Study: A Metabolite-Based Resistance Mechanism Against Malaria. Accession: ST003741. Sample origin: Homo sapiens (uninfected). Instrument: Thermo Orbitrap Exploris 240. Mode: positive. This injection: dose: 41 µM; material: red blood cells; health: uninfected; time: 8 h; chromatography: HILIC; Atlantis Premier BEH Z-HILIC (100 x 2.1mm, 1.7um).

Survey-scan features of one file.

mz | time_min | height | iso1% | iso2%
546.8301 | 8.48 | 7.2e5 | 11 | 69
614.8173 | 8.48 | 5.6e5 | - | -
682.8045 | 8.48 | 3.6e5 | - | -
616.8142 | 8.48 | 3.1e5 | - | -
684.8015 | 8.48 | 2.5e5 | - | -
750.7919 | 8.48 | 2.5e5 | 20 | 91
820.7765 | 8.48 | 1.1e5 | - | -
399.3075 | 8.48 | 9.7e4 | - | -
349.1827 | 8.48 | 7.2e4 | - | -
618.8115 | 8.48 | 6.9e4 | - | -
692.8334 | 8.50 | 6.8e5 | 13 | 30
760.8206 | 8.50 | 3.4e5 | 16 | 41
828.8081 | 8.50 | 2.7e5 | - | -
105.0421 | 8.50 | 2.6e5 | - | -
818.7796 | 8.50 | 1.4e5 | - | -
896.7947 | 8.50 | 1.4e5 | 27 | 34
886.7665 | 8.50 | 1.0e5 | - | -
830.8055 | 8.50 | 8.2e4 | - | -
349.8914 | 8.51 | 2.9e5 | - | -
417.8788 | 8.51 | 2.3e5 | - | -
132.0030 | 8.51 | 1.5e5 | - | -
485.8660 | 8.51 | 1.1e5 | - | -
281.9040 | 8.51 | 9.8e4 | - | -
82.0261 | 8.51 | 9.4e4 | - | -
553.8531 | 8.51 | 9.2e4 | - | -
135.0027 | 8.51 | 7.9e4 | - | -
326.8762 | 8.51 | 7.7e4 | - | -
702.8622 | 8.53 | 7.0e5 | 15 | 7
770.8495 | 8.53 | 4.5e5 | 13 | -
838.8368 | 8.53 | 2.4e5 | 19 | -
443.3335 | 8.55 | 9.3e4 | - | -
261.1305 | 8.56 | 4.7e5 | - | -
217.1043 | 8.56 | 4.7e5 | 10 | -
242.9251 | 8.58 | 2.4e5 | - | -
273.1669 | 8.58 | 1.0e5 | - | -
331.2086 | 8.58 | 9.8e4 | - | -
299.1824 | 8.58 | 9.1e4 | - | -
341.2657 | 8.58 | 7.9e4 | - | -
173.0781 | 8.59 | 3.0e5 | - | -
139.0476 | 8.59 | 7.5e4 | - | -
194.1173 | 8.61 | 5.0e5 | - | -
250.0408 | 8.61 | 4.0e5 | 10 | 29
144.1017 | 8.61 | 3.7e5 | 8 | -
228.1339 | 8.61 | 1.6e5 | - | -
378.8998 | 8.61 | 9.7e4 | - | -
446.8870 | 8.61 | 8.9e4 | - | -
215.1250 | 8.61 | 8.9e4 | - | -
514.8743 | 8.61 | 7.0e4 | - | -
102.1275 | 8.64 | 2.3e5 | - | -
143.1541 | 8.64 | 1.5e5 | 9 | -
113.1071 | 8.65 | 4.5e5 | - | -
494.8109 | 8.67 | 5.3e5 | - | -
470.8109 | 8.67 | 2.9e5 | - | -
535.8373 | 8.67 | 8.9e4 | - | -
145.1697 | 8.68 | 8.9e4 | - | -
103.1228 | 8.68 | 7.2e4 | - | -
231.1700 | 8.68 | 7.2e4 | - | -
118.0860 | 8.71 | 4.0e5 | - | -
305.1478 | 8.71 | 3.3e5 | 12 | 35
261.1441 | 8.71 | 7.5e4 | - | -
232.8963 | 8.73 | 9.8e4 | - | -
368.2193 | 8.73 | 7.5e4 | 28 | -
184.0900 | 8.75 | 1.5e5 | - | -
245.1064 | 8.76 | 7.5e5 | 10 | 4
113.1071 | 8.76 | 4.7e5 | - | -
139.1228 | 8.76 | 3.4e5 | - | -
274.0853 | 8.76 | 2.6e5 | - | -
144.1381 | 8.76 | 8.3e4 | - | -
132.0653 | 8.78 | 6.6e5 | - | -
132.1017 | 8.78 | 3.8e5 | - | -
130.1589 | 8.78 | 3.4e5 | 10 | -
117.1384 | 8.78 | 1.2e5 | - | -
115.1228 | 8.81 | 5.0e5 | - | -
184.1805 | 8.81 | 2.7e5 | - | -
182.1649 | 8.81 | 1.9e5 | - | -
128.0704 | 8.81 | 7.5e4 | - | -
154.0584 | 8.82 | 3.1e5 | - | -
283.0622 | 8.84 | 1.7e5 | - | -
133.0735 | 8.84 | 1.6e5 | - | -
267.0883 | 8.84 | 1.6e5 | - | -
176.0292 | 8.84 | 9.3e4 | - | -
118.0861 | 8.85 | 4.3e5 | - | -
90.0548 | 8.85 | 2.9e5 | - | -
146.0810 | 8.85 | 8.4e4 | - | -
195.1226 | 8.87 | 2.6e5 | - | -
86.0599 | 8.87 | 7.4e4 | - | -
133.0735 | 8.88 | 4.7e5 | - | -
74.0980 | 8.88 | 1.0e5 | - | -
133.0686 | 8.91 | 1.1e5 | 11 | -
64.0157 | 8.95 | 3.2e5 | - | -
116.1068 | 8.95 | 1.2e5 | - | -
256.1752 | 8.95 | 1.2e5 | - | -
132.0973 | 8.95 | 7.8e4 | - | -
132.0695 | 8.95 | 7.5e4 | - | -
184.1805 | 8.96 | 2.4e5 | - | -
406.1314 | 8.96 | 8.9e4 | - | -
190.1296 | 8.96 | 8.6e4 | - | -
192.0143 | 8.98 | 2.3e5 | - | -
277.1044 | 8.98 | 1.0e5 | - | -
516.1221 | 8.98 | 7.3e4 | - | -
298.9807 | 8.98 | 7.3e4 | - | -
385.0529 | 8.98 | 7.3e4 | - | -
264.1430 | 8.99 | 1.2e5 | - | -
363.0711 | 8.99 | 9.3e4 | - | -
75.0996 | 9.01 | 6.3e5 | - | -
547.2663 | 9.01 | 4.9e5 | 12 | -
176.0404 | 9.01 | 4.9e5 | 6 | -
136.0479 | 9.01 | 3.8e5 | - | -
194.1173 | 9.01 | 3.6e5 | - | -
438.1790 | 9.01 | 3.0e5 | 9 | -
307.1097 | 9.01 | 2.9e5 | - | -
432.1709 | 9.01 | 1.9e5 | - | -
678.3354 | 9.01 | 1.7e5 | - | -
525.2845 | 9.01 | 1.5e5 | - | -
132.0824 | 9.01 | 1.3e5 | - | -
569.2482 | 9.01 | 1.2e5 | 17 | -
249.1555 | 9.01 | 1.2e5 | - | -
210.1962 | 9.01 | 9.0e4 | - | -
132.0700 | 9.01 | 8.9e4 | - | -
323.0836 | 9.01 | 8.7e4 | - | -
329.0916 | 9.01 | 8.6e4 | - | -
616.1756 | 9.01 | 7.9e4 | - | -
233.0783 | 9.01 | 7.5e4 | - | -
700.3172 | 9.01 | 7.0e4 | - | -
184.9853 | 9.02 | 3.9e5 | 9 | -
509.2470 | 9.02 | 2.2e5 | - | -
152.0219 | 9.02 | 1.6e5 | - | -
454.1531 | 9.02 | 7.7e4 | - | -
125.0708 | 9.02 | 7.4e4 | - | -
162.1122 | 9.04 | 1.5e5 | - | -
139.1227 | 9.05 | 3.5e5 | - | -
88.0755 | 9.05 | 2.4e5 | - | -
94.0619 | 9.05 | 2.1e5 | - | -
378.1777 | 9.05 | 1.3e5 | - | -
114.0660 | 9.07 | 6.7e5 | - | -
126.0217 | 9.07 | 1.4e5 | - | -
139.1228 | 9.10 | 3.5e5 | - | -
88.0755 | 9.10 | 2.6e5 | - | -
74.0972 | 9.12 | 4.3e5 | - | -
100.1119 | 9.12 | 1.7e5 | - | -
157.1333 | 9.12 | 9.6e4 | - | -
194.1173 | 9.13 | 4.0e5 | - | -
90.0911 | 9.16 | 1.1e5 | - | -
72.0807 | 9.18 | 3.0e5 | - | -
74.0600 | 9.18 | 1.7e5 | - | -
263.0823 | 9.19 | 3.8e5 | 8 | -
124.0787 | 9.19 | 3.0e5 | - | -
102.1275 | 9.19 | 2.6e5 | - | -
169.9856 | 9.19 | 2.5e5 | - | -
247.1084 | 9.19 | 1.7e5 | 8 | -
185.9595 | 9.19 | 1.3e5 | - | -
164.0292 | 9.19 | 1.0e5 | - | -
102.0548 | 9.19 | 7.4e4 | - | -
129.0657 | 9.21 | 2.7e5 | 7 | -
194.1172 | 9.24 | 4.0e5 | - | -
118.0861 | 9.25 | 4.2e5 | - | -
132.1015 | 9.25 | 3.4e5 | - | -
123.0551 | 9.27 | 1.1e5 | - | -
130.1588 | 9.29 | 2.9e5 | - | -
97.0758 | 9.29 | 9.1e4 | - | -
194.1173 | 9.30 | 3.8e5 | - | -
184.1805 | 9.33 | 2.7e5 | 13 | -
182.1649 | 9.33 | 2.0e5 | - | -
305.1479 | 9.33 | 6.8e4 | - | -
226.9512 | 9.35 | 8.3e4 | - | -
64.0157 | 9.36 | 2.9e5 | - | -
130.1588 | 9.36 | 2.8e5 | - | -
300.2013 | 9.36 | 1.2e5 | - | -
184.9853 | 9.39 | 4.5e5 | - | -
240.1803 | 9.39 | 1.4e5 | - | -
228.1955 | 9.41 | 7.5e4 | - | -
130.1588 | 9.42 | 3.0e5 | - | -
100.1119 | 9.42 | 1.6e5 | - | -
115.1228 | 9.44 | 4.8e5 | - | -
114.0911 | 9.44 | 1.5e5 | - | -
284.2064 | 9.46 | 1.3e5 | - | -
156.1493 | 9.49 | 1.0e5 | - | -
470.8110 | 9.50 | 1.2e5 | - | -
303.8833 | 9.50 | 1.2e5 | - | -
375.3212 | 9.50 | 1.1e5 | - | -
130.1588 | 9.52 | 2.9e5 | - | -
247.1082 | 9.52 | 1.1e5 | - | -
184.9852 | 9.53 | 4.6e5 | - | -
299.0433 | 9.53 | 3.9e5 | - | -
64.0156 | 9.53 | 3.1e5 | - | -
203.2228 | 9.53 | 1.0e5 | - | -
332.9812 | 9.53 | 9.6e4 | - | -
287.0804 | 9.53 | 6.8e4 | - | -
283.0694 | 9.55 | 5.8e5 | 10 | -
225.1265 | 9.55 | 1.2e5 | - | -
317.0071 | 9.55 | 1.1e5 | - | -
521.1678 | 9.56 | 4.9e5 | - | -
537.1418 | 9.56 | 2.3e5 | - | -
555.1054 | 9.56 | 2.2e5 | - | -
557.1008 | 9.56 | 1.4e5 | - | -
298.1540 | 9.56 | 1.3e5 | - | -
126.0548 | 9.56 | 9.9e4 | - | -
151.0963 | 9.56 | 9.0e4 | - | -
167.0126 | 9.56 | 8.6e4 | - | -
262.0866 | 9.56 | 8.2e4 | - | -
759.2658 | 9.58 | 4.1e5 | - | -
166.0530 | 9.58 | 3.6e5 | - | -
172.0667 | 9.58 | 2.4e5 | - | -
629.2260 | 9.58 | 2.0e5 | - | -
775.2398 | 9.58 | 1.7e5 | - | -
132.1017 | 9.59 | 4.8e5 | - | -
756.2594 | 9.59 | 3.2e5 | 24 | -
618.2348 | 9.61 | 6.2e5 | 47 | -
404.1513 | 9.61 | 3.8e5 | - | -
286.1592 | 9.61 | 3.7e5 | - | -
494.8111 | 9.61 | 3.0e5 | - | -
748.2756 | 9.61 | 2.4e5 | 54 | -
552.0974 | 9.61 | 2.2e5 | - | -
302.1141 | 9.61 | 2.1e5 | - | -
60.0443 | 9.61 | 1.8e5 | - | -
190.9791 | 9.61 | 1.5e5 | - | -
70.0648 | 9.61 | 1.0e5 | - | -
530.1269 | 9.61 | 9.4e4 | - | -
745.2710 | 9.63 | 5.7e5 | 80 | -
864.3200 | 9.63 | 5.5e5 | 93 | -
81.9210 | 9.63 | 3.4e5 | - | -
285.1387 | 9.63 | 3.3e5 | - | -
171.1489 | 9.63 | 2.6e5 | - | -
522.2617 | 9.63 | 2.1e5 | - | -
856.3324 | 9.63 | 2.1e5 | - | -
761.3629 | 9.63 | 1.8e5 | - | -
214.1183 | 9.63 | 1.7e5 | - | -
119.3012 | 9.63 | 1.7e5 | - | -
759.3394 | 9.63 | 1.7e5 | - | -
239.0546 | 9.64 | 4.6e5 | - | -
537.1154 | 9.64 | 2.8e5 | 50 | -
295.0250 | 9.64 | 2.6e5 | - | -
481.1954 | 9.64 | 2.0e5 | - | -
528.1201 | 9.64 | 1.7e5 | - | -
336.0518 | 9.64 | 1.5e5 | - | -
410.1652 | 9.64 | 1.5e5 | - | -
60.0275 | 9.64 | 1.1e5 | - | -
79.0210 | 9.64 | 8.5e4 | - | -
312.1948 | 9.66 | 4.8e5 | - | -
265.1018 | 9.66 | 4.4e5 | - | -
242.1133 | 9.66 | 4.3e5 | - | -
503.2005 | 9.66 | 4.0e5 | - | -
239.0783 | 9.66 | 3.7e5 | - | -
239.1295 | 9.66 | 3.0e5 | - | -
521.2410 | 9.66 | 2.8e5 | - | -
152.0366 | 9.66 | 2.4e5 | - | -
292.0170 | 9.66 | 2.2e5 | - | -
854.8285 | 9.66 | 2.0e5 | - | -
239.1618 | 9.66 | 1.9e5 | - | -
237.0902 | 9.66 | 1.6e5 | - | -
191.1024 | 9.66 | 1.6e5 | - | -
753.7596 | 9.66 | 1.5e5 | - | -
845.3418 | 9.67 | 6.1e5 | 67 | -
734.2780 | 9.67 | 5.1e5 | 70 | -
99.0910 | 9.67 | 3.6e5 | - | -
83.0602 | 9.67 | 2.1e5 | - | -
856.8335 | 9.67 | 1.7e5 | - | -
543.1125 | 9.67 | 1.6e5 | - | -
144.0653 | 9.67 | 1.2e5 | - | -
853.3285 | 9.69 | 5.5e5 | 77 | -
539.1174 | 9.69 | 3.6e5 | - | -
99.0897 | 9.69 | 2.2e5 | - | -
167.1540 | 9.69 | 2.1e5 | - | -
541.1139 | 9.69 | 1.9e5 | - | -
872.3069 | 9.69 | 1.9e5 | - | -
242.0983 | 9.69 | 1.5e5 | - | -
746.7715 | 9.69 | 1.5e5 | - | -
740.2822 | 9.70 | 5.6e5 | - | -
79.4785 | 9.70 | 4.3e5 | - | -
760.3605 | 9.70 | 3.4e5 | - | -
119.3019 | 9.70 | 2.5e5 | - | -
532.1109 | 9.70 | 2.1e5 | - | -
221.0950 | 9.70 | 1.6e5 | - | -
128.0704 | 9.70 | 1.4e5 | - | -
502.2040 | 9.70 | 1.3e5 | - | -
755.2540 | 9.72 | 5.3e5 | - | -
735.7789 | 9.72 | 1.8e5 | - | -
518.1600 | 9.72 | 1.6e5 | - | -
123.0551 | 9.72 | 1.6e5 | - | -
746.2710 | 9.73 | 3.2e5 | - | -
146.0810 | 9.73 | 1.2e5 | - | -
297.0206 | 9.73 | 1.1e5 | - | -
258.1095 | 9.75 | 3.9e5 | - | -
333.0436 | 9.75 | 1.4e5 | - | -
262.0861 | 9.75 | 1.1e5 | - | -
384.2634 | 9.75 | 9.9e4 | - | -
367.2005 | 9.75 | 8.7e4 | - | -
619.2347 | 9.77 | 1.2e5 | - | -
385.1747 | 9.77 | 9.7e4 | - | -
629.2255 | 9.77 | 9.4e4 | - | -
521.1677 | 9.78 | 3.0e5 | - | -
298.1538 | 9.78 | 1.8e5 | - | -
537.1415 | 9.78 | 1.7e5 | - | -
303.8833 | 9.78 | 9.3e4 | - | -
299.0433 | 9.80 | 2.2e5 | - | -
132.0765 | 9.80 | 1.5e5 | - | -
284.2063 | 9.80 | 1.4e5 | - | -
114.0911 | 9.80 | 1.3e5 | - | -
280.1874 | 9.80 | 1.0e5 | - | -
300.2012 | 9.81 | 1.2e5 | - | -
90.0911 | 9.81 | 9.2e4 | - | -
116.1068 | 9.81 | 8.9e4 | - | -
277.1044 | 9.81 | 7.0e4 | - | -
368.2193 | 9.81 | 6.9e4 | - | -
118.0860 | 9.83 | 4.3e5 | - | -
115.1228 | 9.83 | 4.0e5 | - | -
194.1172 | 9.83 | 3.9e5 | - | -
112.0948 | 9.83 | 8.7e4 | - | -
102.1275 | 9.84 | 2.8e5 | - | -
129.1020 | 9.84 | 2.0e5 | - | -
182.1649 | 9.84 | 1.9e5 | 15 | -
145.1697 | 9.84 | 7.4e4 | - | -
113.1071 | 9.86 | 5.0e5 | - | -
191.0400 | 9.89 | 3.9e5 | - | -
129.1020 | 9.89 | 2.1e5 | 12 | -
72.0807 | 9.90 | 3.3e5 | - | -
76.0391 | 9.90 | 2.2e5 | - | -
84.0442 | 9.90 | 1.6e5 | - | -
417.2215 | 9.90 | 1.2e5 | - | -
154.1336 | 9.92 | 3.4e5 | - | -
203.2227 | 9.92 | 2.5e5 | 12 | -
162.1122 | 9.92 | 1.2e5 | - | -
118.0860 | 9.94 | 4.5e5 | - | -
132.1017 | 9.94 | 3.3e5 | - | -
375.0651 | 9.94 | 8.4e4 | - | -
256.1752 | 9.95 | 1.4e5 | 16 | -
191.0400 | 9.97 | 7.4e5 | 7 | -
207.0139 | 9.97 | 2.5e5 | 8 | 8
199.1206 | 9.97 | 1.9e5 | 10 | -
152.0315 | 9.97 | 1.4e5 | - | -
147.0724 | 9.97 | 1.4e5 | - | -
385.1746 | 9.97 | 1.1e5 | - | -
270.1921 | 9.97 | 1.0e5 | - | -
234.1210 | 9.98 | 5.9e5 | 10 | -
371.0466 | 9.98 | 1.9e5 | - | -
252.1439 | 9.98 | 1.7e5 | 15 | -
315.1271 | 9.98 | 1.7e5 | - | -
359.0909 | 9.98 | 1.6e5 | - | -
151.0475 | 9.98 | 1.2e5 | - | -
337.1090 | 9.98 | 1.2e5 | - | -
349.0647 | 9.98 | 1.2e5 | - | -
682.1580 | 9.98 | 1.1e5 | 24 | -
527.1415 | 9.98 | 7.9e4 | - | -
331.0920 | 9.98 | 7.4e4 | - | -
233.0782 | 9.98 | 6.9e4 | - | -
263.0823 | 10.00 | 5.7e5 | 10 | 6
194.1173 | 10.00 | 4.3e5 | - | -
84.0442 | 10.00 | 4.1e5 | 4 | -
247.1083 | 10.00 | 2.8e5 | - | -
101.0707 | 10.00 | 1.7e5 | - | -
495.1337 | 10.00 | 1.1e5 | - | -
244.0223 | 10.00 | 8.3e4 | - | -
167.0215 | 10.00 | 8.2e4 | - | -
477.1610 | 10.00 | 7.5e4 | - | -
373.0420 | 10.00 | 6.9e4 | - | -
492.1254 | 10.01 | 1.9e5 | 23 | -
514.1072 | 10.01 | 1.9e5 | 21 | -
346.0564 | 10.01 | 1.7e5 | - | -
217.1043 | 10.01 | 8.7e4 | - | -
503.1733 | 10.01 | 6.9e4 | - | -
245.9930 | 10.03 | 2.1e5 | - | -
130.1588 | 10.07 | 2.7e5 | - | -
184.9853 | 10.11 | 4.7e5 | - | -
115.1228 | 10.11 | 4.1e5 | - | -
139.1227 | 10.11 | 3.1e5 | - | -
186.9807 | 10.11 | 2.1e5 | - | -
167.0125 | 10.11 | 1.8e5 | - | -
156.1493 | 10.11 | 9.3e4 | - | -
114.0911 | 10.12 | 1.4e5 | - | -
144.1381 | 10.12 | 7.1e4 | - | -
75.0996 | 10.14 | 7.0e5 | 2 | -
191.1388 | 10.17 | 8.9e4 | - | -
177.0244 | 10.20 | 2.5e5 | - | -
186.9807 | 10.20 | 1.9e5 | - | -
192.9983 | 10.20 | 1.1e5 | - | -
284.1061 | 10.20 | 8.2e4 | - | -
280.0916 | 10.21 | 2.0e5 | 11 | -
296.0655 | 10.21 | 1.7e5 | 9 | -
87.0551 | 10.21 | 1.4e5 | - | -
113.1071 | 10.23 | 4.6e5 | - | -
83.0602 | 10.23 | 1.9e5 | - | -
182.1649 | 10.23 | 1.9e5 | - | -
231.9774 | 10.23 | 6.8e4 | - | -
118.0860 | 10.24 | 4.4e5 | - | -
117.1384 | 10.24 | 9.2e4 | - | -
106.0497 | 10.27 | 6.7e5 | 3 | -
194.1173 | 10.27 | 4.2e5 | - | -
110.0568 | 10.27 | 1.3e5 | - | -
263.0822 | 10.27 | 1.0e5 | - | -
132.1017 | 10.37 | 2.9e5 | - | -
184.1805 | 10.37 | 2.6e5 | - | -
100.1118 | 10.38 | 1.7e5 | - | -
143.1541 | 10.40 | 1.3e5 | - | -
210.1962 | 10.40 | 8.5e4 | - | -
116.1068 | 10.41 | 1.1e5 | - | -
494.8109 | 10.43 | 5.2e5 | - | -
303.8833 | 10.43 | 2.1e5 | - | -
470.8109 | 10.43 | 1.9e5 | - | -
511.8375 | 10.43 | 1.2e5 | - | -
535.8373 | 10.43 | 1.1e5 | - | -
